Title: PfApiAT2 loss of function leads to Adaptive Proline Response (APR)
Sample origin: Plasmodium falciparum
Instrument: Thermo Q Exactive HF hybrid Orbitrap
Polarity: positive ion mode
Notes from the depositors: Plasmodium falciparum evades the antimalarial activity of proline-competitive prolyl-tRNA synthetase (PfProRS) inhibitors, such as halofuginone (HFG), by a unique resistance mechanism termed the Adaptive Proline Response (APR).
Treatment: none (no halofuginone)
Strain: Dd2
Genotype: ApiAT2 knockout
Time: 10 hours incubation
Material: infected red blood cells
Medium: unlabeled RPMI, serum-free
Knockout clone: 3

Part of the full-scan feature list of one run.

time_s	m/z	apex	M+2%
534	140.961	3.1e5	-
534	186.214	4.6e5	-
534	147.076	3.7e5	-
534	214.100	3.0e5	-
534	141.958	7.3e5	-
534	159.969	2.8e5	-
535	104.107	2.4e6	-
535	440.250	1.1e6	5
535	114.092	3.6e5	-
535	70.065	3.2e5	-
535	244.129	1.7e6	-
536	136.931	2.6e5	-
536	124.087	1.3e6	-
536	220.934	3.0e5	-
537	146.165	1.1e6	-
537	100.112	5.4e5	-
537	177.957	3.9e5	-
537	232.928	3.3e5	-
538	428.204	3.0e5	-
538	104.107	2.5e6	-
538	162.104	4.9e5	-
538	122.547	3.1e5	-
538	203.219	3.1e5	-
538	186.213	4.9e5	-
538	111.039	3.4e5	-
538	214.079	3.3e5	-
539	248.149	6.0e5	-
539	189.131	2.9e5	-
539	184.094	8.7e5	-
539	163.109	3.3e5	-
539	143.997	2.5e6	-
539	124.087	1.5e6	-
539	200.068	3.4e5	-
539	214.917	3.2e5	-
539	142.948	2.8e5	-
539	72.081	2.7e5	-
540	102.128	2.8e6	-
540	116.071	2.7e6	-
540	151.035	1.1e6	-
540	185.023	6.6e5	-
540	208.039	6.6e5	-
540	152.947	6.6e5	-
540	186.230	4.6e5	-
540	218.984	4.2e5	-
540	193.973	3.2e5	-
540	255.944	2.9e5	-
540	213.123	8.7e5	-
540	195.968	4.0e5	-
541	186.213	5.0e5	-
541	186.228	4.0e5	-
542	138.055	3.8e5	-
542	189.134	8.1e5	-
543	485.199	7.1e5	-
543	70.065	2.7e5	-
543	216.096	2.6e5	-
543	132.121	9.2e5	-
544	84.960	2.4e6	-
544	124.087	1.2e6	-
545	114.092	3.2e5	-
545	70.065	2.8e5	-
545	102.128	2.3e6	-
545	118.082	4.6e5	-
545	215.088	2.8e5	-
546	104.107	1.9e6	-
546	132.121	1.8e6	-
546	214.100	3.1e5	-
546	118.082	6.6e5	-
547	139.097	3.3e5	-
547	102.128	2.5e6	-
547	188.074	3.4e5	-
547	140.068	2.5e6	-
547	156.042	1.6e6	-
547	309.137	4.7e5	-
548	265.177	1.1e6	-
548	75.100	8.7e5	-
548	257.147	7.5e5	-
548	206.140	2.7e5	-
549	177.134	2.5e6	-
549	116.071	1.9e6	-
549	104.107	1.8e6	-
549	146.165	1.5e6	-
549	186.213	5.0e5	-
549	114.092	3.4e5	-
549	70.065	3.0e5	-
549	187.218	2.6e5	-
549	102.128	2.4e6	-
550	255.145	4.6e5	-
551	186.215	4.8e5	-
551	214.081	2.7e5	-
551	164.008	3.3e5	-
552	214.098	2.7e5	-
552	131.118	1.5e6	-
553	142.026	1.2e6	-
553	102.128	2.6e6	-
553	84.960	1.3e6	-
553	72.081	2.6e5	-
554	375.223	9.3e5	-
555	142.026	1.2e6	-
555	186.214	4.1e5	-
555	146.165	2.0e6	-
